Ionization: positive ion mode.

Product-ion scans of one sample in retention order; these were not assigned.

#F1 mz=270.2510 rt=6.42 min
peak_list = {67.0536: 7, 85.1062: 11, 88.0806: 100, 89.0827: 10, 131.0905: 13, 132.8996: 18, 149.0930: 10, 155.0884: 6, 187.0920: 7, 212.1032: 12}

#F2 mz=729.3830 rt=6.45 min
peak_list = {106.1158: 12, 136.0833: 14, 255.0873: 25, 325.1373: 15, 405.2234: 14, 440.1594: 8, 497.2845: 83, 498.2868: 22, 615.3804: 18, 729.3821: 100}

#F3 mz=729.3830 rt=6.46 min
peak_list = {167.0379: 23, 255.0885: 23, 273.1058: 34, 325.1408: 20, 409.2224: 12, 479.2847: 12, 497.2858: 99, 498.3042: 21, 654.7231: 20, 729.3849: 100}

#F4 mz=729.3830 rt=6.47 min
peak_list = {255.0916: 16, 325.1310: 11, 391.2093: 11, 409.2261: 29, 496.2418: 8, 497.2816: 100, 498.2917: 16, 518.3058: 8, 615.3636: 9, 729.3771: 46}

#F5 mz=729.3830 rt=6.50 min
peak_list = {255.0953: 17, 273.1045: 17, 325.1331: 12, 409.2328: 19, 497.2816: 75, 498.2779: 9, 498.3016: 12, 518.2953: 13, 616.3532: 10, 729.3793: 100}

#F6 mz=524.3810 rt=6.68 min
peak_list = {86.1021: 22, 104.1105: 85, 125.0040: 42, 165.0748: 5, 166.0715: 9, 171.0833: 5, 184.0805: 100, 196.1199: 5, 210.1048: 6, 302.1926: 4}

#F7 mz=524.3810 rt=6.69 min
peak_list = {86.1000: 26, 98.9860: 4, 104.1128: 62, 125.0075: 5, 133.0643: 4, 166.0706: 4, 184.0784: 100, 258.1204: 7, 270.2865: 4, 332.8378: 6}

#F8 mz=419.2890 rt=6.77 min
peak_list = {83.9501: 6, 136.0726: 8, 201.1015: 7, 258.1394: 7, 260.1275: 13, 293.1598: 12, 332.8615: 7, 374.2984: 12, 403.1501: 8, 419.2906: 100}

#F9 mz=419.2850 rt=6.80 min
peak_list = {111.0367: 11, 142.0653: 15, 155.0674: 6, 167.0905: 6, 170.0726: 9, 171.0702: 9, 325.1095: 6, 341.2801: 13, 377.3308: 7, 419.2862: 100}

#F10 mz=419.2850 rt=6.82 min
peak_list = {91.0612: 13, 107.0634: 12, 155.0775: 22, 171.0722: 7, 172.0790: 7, 199.1056: 19, 213.1689: 11, 217.1398: 8, 293.1410: 23, 419.2864: 100}

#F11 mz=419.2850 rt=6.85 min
peak_list = {91.0584: 100, 139.1181: 5, 142.0647: 7, 184.9555: 8, 211.9649: 6, 256.0269: 17, 293.1352: 9, 334.1735: 8, 376.3293: 15, 419.2897: 82}

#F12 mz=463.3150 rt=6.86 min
peak_list = {91.0588: 5, 107.0436: 4, 141.0803: 4, 169.1082: 3, 183.1234: 4, 337.1821: 3, 365.8267: 6, 374.3225: 4, 377.2044: 12, 463.3116: 100}

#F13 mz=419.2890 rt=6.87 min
peak_list = {65.0421: 3, 91.0588: 100, 92.0597: 7, 179.0925: 2, 184.9554: 14, 185.8046: 3, 202.9671: 4, 293.1256: 3, 298.7638: 2, 419.2874: 46}

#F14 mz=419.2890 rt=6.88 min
peak_list = {91.0587: 100, 92.0616: 11, 121.0212: 5, 142.0670: 3, 184.9525: 12, 256.0255: 5, 293.1429: 4, 333.1775: 5, 334.1927: 6, 419.2878: 65}

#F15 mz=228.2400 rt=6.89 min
peak_list = {72.0492: 23, 87.0720: 22, 91.0613: 9, 100.0825: 17, 101.0869: 6, 116.1104: 15, 130.1296: 6, 144.1464: 6, 148.0854: 7, 228.2406: 100}

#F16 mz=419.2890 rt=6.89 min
peak_list = {91.0582: 100, 92.0635: 6, 171.0678: 3, 184.9551: 13, 202.9698: 7, 256.0321: 3, 293.1426: 6, 380.0717: 4, 402.2466: 4, 419.2870: 47}

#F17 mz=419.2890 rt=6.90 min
peak_list = {91.0584: 100, 92.0621: 4, 155.0820: 4, 171.0737: 5, 184.9552: 16, 256.0245: 4, 293.1546: 4, 333.1748: 9, 380.0526: 5, 419.2887: 59}

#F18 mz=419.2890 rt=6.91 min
peak_list = {91.0587: 100, 92.0616: 7, 121.0128: 4, 142.0654: 3, 184.9567: 18, 202.9648: 6, 256.0250: 5, 293.1432: 6, 333.1734: 6, 419.2872: 96}

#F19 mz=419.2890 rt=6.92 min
peak_list = {121.0135: 2, 142.0634: 1, 155.0712: 1, 184.9544: 10, 211.9778: 2, 256.0294: 5, 293.1254: 2, 293.1412: 8, 333.1718: 5, 419.2871: 100}

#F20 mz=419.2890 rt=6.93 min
peak_list = {91.0586: 47, 92.0636: 2, 112.0531: 3, 171.0755: 2, 181.1064: 2, 184.9538: 7, 250.1893: 2, 293.1454: 11, 333.1761: 3, 419.2888: 100}

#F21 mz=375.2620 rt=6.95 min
peak_list = {116.0560: 4, 121.0798: 20, 130.0751: 4, 149.0335: 7, 171.0812: 3, 198.1289: 4, 207.1183: 4, 290.8573: 4, 338.2120: 4, 375.2601: 100}

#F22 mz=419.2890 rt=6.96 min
peak_list = {83.0129: 2, 91.0581: 11, 92.0616: 1, 112.0518: 4, 142.0645: 2, 155.0695: 1, 171.0693: 1, 184.9626: 1, 293.1416: 5, 419.2893: 100}

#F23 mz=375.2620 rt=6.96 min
peak_list = {84.0838: 6, 99.0492: 3, 112.0883: 4, 129.0779: 3, 161.1067: 4, 221.1225: 4, 248.1119: 4, 249.1200: 18, 269.1365: 3, 375.2621: 100}

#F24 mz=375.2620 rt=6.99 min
peak_list = {107.0931: 2, 127.0431: 2, 156.0802: 7, 157.0681: 1, 168.0950: 2, 248.1061: 2, 249.1175: 13, 279.9039: 2, 289.1513: 2, 375.2589: 100}

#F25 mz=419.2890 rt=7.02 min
peak_list = {142.0694: 4, 159.0486: 11, 206.1399: 3, 293.1317: 3, 293.1481: 10, 333.1778: 10, 337.3833: 3, 342.8095: 4, 376.3269: 5, 419.2856: 100}

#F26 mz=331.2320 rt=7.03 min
peak_list = {87.0455: 21, 91.0564: 20, 103.0638: 12, 105.0746: 22, 191.0301: 17, 228.1414: 15, 230.8861: 12, 278.8938: 100, 286.1565: 13, 296.9092: 23}

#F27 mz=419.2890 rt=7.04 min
peak_list = {91.0566: 13, 127.0424: 6, 142.0623: 12, 293.1458: 22, 294.1351: 6, 295.1382: 5, 318.8737: 9, 361.0354: 5, 404.2330: 11, 419.2856: 100}

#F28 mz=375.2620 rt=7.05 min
peak_list = {107.0948: 3, 109.1013: 11, 111.0492: 13, 119.0813: 8, 194.1101: 4, 214.9323: 7, 249.1101: 16, 251.9570: 3, 271.1488: 3, 375.2614: 100}

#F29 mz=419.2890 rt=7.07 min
peak_list = {91.0600: 13, 111.0424: 5, 136.0659: 3, 163.1368: 3, 260.1041: 4, 292.8621: 5, 293.1521: 7, 333.1841: 4, 374.3146: 4, 419.2852: 100}

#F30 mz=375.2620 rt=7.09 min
peak_list = {91.0571: 11, 130.0694: 6, 131.0912: 18, 157.0871: 6, 233.1278: 9, 248.1064: 6, 270.2456: 7, 293.8758: 6, 334.1673: 12, 375.2590: 100}

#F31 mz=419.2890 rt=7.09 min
peak_list = {120.0943: 12, 145.1014: 20, 155.0712: 11, 163.1261: 12, 233.0217: 12, 279.0951: 7, 293.1432: 21, 293.9873: 9, 376.3262: 14, 419.2888: 100}

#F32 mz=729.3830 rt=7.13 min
peak_list = {139.0757: 8, 167.0700: 18, 294.1325: 9, 325.1318: 12, 387.2524: 9, 409.2312: 29, 497.2850: 81, 498.2945: 27, 508.5798: 33, 729.3790: 100}

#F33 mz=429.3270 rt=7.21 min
peak_list = {93.0773: 3, 109.1015: 4, 138.9905: 16, 139.0537: 5, 200.1092: 8, 262.1424: 3, 347.8080: 4, 348.8296: 5, 349.2585: 4, 429.3300: 100}

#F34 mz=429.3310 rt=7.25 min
peak_list = {138.9910: 12, 142.0968: 8, 193.1764: 8, 212.0878: 7, 225.0299: 7, 325.3162: 15, 330.8337: 8, 347.8259: 17, 369.2126: 8, 429.3266: 100}

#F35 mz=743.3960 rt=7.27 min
peak_list = {77.0449: 8, 93.0730: 6, 147.0850: 19, 219.0751: 9, 287.1212: 13, 409.2372: 10, 459.2620: 11, 497.2856: 100, 498.2860: 10, 571.2492: 11}

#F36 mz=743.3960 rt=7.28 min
peak_list = {102.0618: 12, 167.0338: 28, 203.1505: 9, 349.2638: 16, 386.3147: 16, 497.2892: 100, 498.2936: 11, 501.3113: 11, 694.1638: 10, 743.4005: 93}

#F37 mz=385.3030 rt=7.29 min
peak_list = {95.0901: 13, 97.1047: 10, 131.0994: 10, 173.1388: 26, 185.1321: 11, 229.8787: 11, 236.2422: 13, 287.8498: 13, 289.8504: 10, 385.2988: 100}

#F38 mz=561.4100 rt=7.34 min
peak_list = {108.0867: 1, 125.0967: 1, 175.1031: 2, 196.1230: 1, 341.1479: 1, 451.9759: 1, 464.1717: 1, 488.7758: 2, 503.7924: 1, 561.4109: 100}

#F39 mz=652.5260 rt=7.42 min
peak_list = {88.0793: 4, 89.0843: 4, 102.0932: 11, 270.2875: 100, 271.2888: 15, 652.5302: 6}

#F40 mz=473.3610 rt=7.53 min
peak_list = {55.0588: 4, 110.0998: 12, 130.0864: 4, 351.2417: 3, 396.8410: 3, 398.7990: 3, 407.6850: 5, 468.9955: 3, 469.8773: 5, 473.3584: 100}

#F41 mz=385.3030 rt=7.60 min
peak_list = {91.0571: 4, 184.0807: 7, 223.1399: 20, 224.1471: 4, 258.9019: 4, 264.2935: 5, 288.2778: 6, 324.3363: 5, 347.8658: 4, 385.3015: 100}

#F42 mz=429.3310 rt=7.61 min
peak_list = {83.0883: 7, 120.0874: 9, 177.0487: 7, 239.0957: 7, 347.8179: 10, 348.8220: 11, 359.0373: 10, 369.2337: 16, 397.2852: 8, 429.3273: 100}

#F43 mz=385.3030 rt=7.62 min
peak_list = {84.0561: 4, 143.0796: 3, 184.0752: 4, 203.9638: 4, 219.1237: 6, 223.1398: 10, 228.0230: 4, 286.1049: 4, 288.8570: 4, 385.3008: 100}

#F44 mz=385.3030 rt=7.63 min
peak_list = {158.1051: 3, 188.9238: 2, 223.1386: 6, 229.1124: 3, 278.9021: 2, 287.8536: 12, 288.2941: 2, 289.8359: 7, 293.9339: 3, 385.3038: 100}

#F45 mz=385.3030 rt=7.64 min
peak_list = {91.0623: 4, 125.0808: 4, 184.0809: 7, 209.8804: 8, 215.0907: 4, 223.1371: 7, 287.8488: 4, 324.3337: 4, 349.1679: 14, 385.3027: 100}

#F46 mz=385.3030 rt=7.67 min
peak_list = {72.0534: 7, 86.0650: 7, 95.0818: 24, 150.1347: 8, 156.1008: 14, 232.0200: 9, 269.8564: 13, 285.8610: 7, 287.8534: 18, 385.3032: 100}

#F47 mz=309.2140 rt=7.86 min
peak_list = {98.0696: 3, 161.0910: 4, 192.8845: 6, 209.8810: 100, 210.8866: 20, 212.8925: 3, 227.8905: 11, 228.8895: 4, 250.9166: 5, 268.9189: 5}

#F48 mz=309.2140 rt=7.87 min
peak_list = {107.0852: 5, 141.9855: 5, 192.8705: 5, 192.8814: 12, 209.8802: 100, 210.8825: 19, 227.8912: 33, 245.8950: 5, 250.9108: 11, 268.9253: 4}

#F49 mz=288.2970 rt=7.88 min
peak_list = {70.0691: 18, 88.0787: 100, 91.0595: 48, 91.1198: 6, 105.0061: 9, 106.0878: 23, 109.0690: 7, 199.9341: 6, 270.2851: 6, 288.2940: 56}

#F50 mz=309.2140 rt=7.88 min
peak_list = {96.0826: 3, 209.8808: 100, 210.8773: 15, 210.8948: 14, 211.8732: 5, 214.1268: 3, 223.0295: 5, 227.8926: 35, 228.8883: 20, 250.9112: 17}

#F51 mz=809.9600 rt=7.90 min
peak_list = {84.0484: 14, 86.0992: 17, 115.0910: 36, 136.0809: 52, 224.1493: 100, 225.1542: 15, 226.1272: 26, 251.1655: 13, 252.1472: 85, 269.1748: 40}

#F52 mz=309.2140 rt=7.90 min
peak_list = {121.0952: 5, 147.0510: 12, 209.8801: 100, 210.8894: 5, 211.8773: 27, 216.9853: 6, 227.8883: 77, 228.8925: 5, 245.9050: 25, 250.9067: 13}

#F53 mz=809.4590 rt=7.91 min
peak_list = {70.0701: 27, 84.0480: 16, 86.1013: 16, 115.0900: 38, 136.0806: 57, 224.1497: 97, 226.1269: 48, 252.1474: 100, 253.1465: 18, 269.1719: 58}

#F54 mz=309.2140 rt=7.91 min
peak_list = {105.0372: 4, 121.0731: 4, 163.0078: 4, 170.9636: 5, 209.8806: 100, 209.9091: 5, 210.8848: 21, 212.8855: 8, 227.8904: 37, 250.9075: 16}

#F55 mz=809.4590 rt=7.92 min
peak_list = {70.0682: 19, 102.0598: 16, 115.0898: 50, 136.0802: 61, 224.1498: 100, 225.1515: 22, 226.1252: 30, 249.1632: 16, 252.1466: 62, 269.1746: 26}

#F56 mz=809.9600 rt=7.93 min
peak_list = {70.0681: 33, 84.0501: 20, 86.1013: 19, 115.0915: 38, 136.0809: 100, 224.1509: 82, 226.1239: 57, 252.1445: 88, 269.1728: 83, 791.4274: 24}

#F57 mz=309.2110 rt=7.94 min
peak_list = {129.0730: 7, 166.0776: 6, 194.8707: 10, 209.8794: 100, 210.8839: 16, 211.8761: 6, 227.8877: 44, 228.8970: 6, 245.9054: 8, 286.9351: 9}

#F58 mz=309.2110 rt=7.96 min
peak_list = {94.0737: 16, 105.0700: 15, 142.0793: 9, 192.8842: 10, 209.8789: 100, 210.8829: 19, 211.9423: 8, 227.8943: 40, 229.8975: 9, 250.9070: 8}

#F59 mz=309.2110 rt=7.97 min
peak_list = {71.9332: 5, 105.9511: 4, 121.9695: 8, 209.8830: 100, 210.8821: 16, 212.9530: 5, 227.8902: 31, 229.8802: 6, 250.9028: 8, 269.9237: 7}

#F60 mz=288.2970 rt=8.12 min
peak_list = {88.0777: 77, 106.0956: 29, 120.0944: 37, 138.9549: 31, 142.0824: 44, 166.0763: 33, 193.0986: 100, 196.0959: 50, 270.2838: 55, 288.2999: 61}
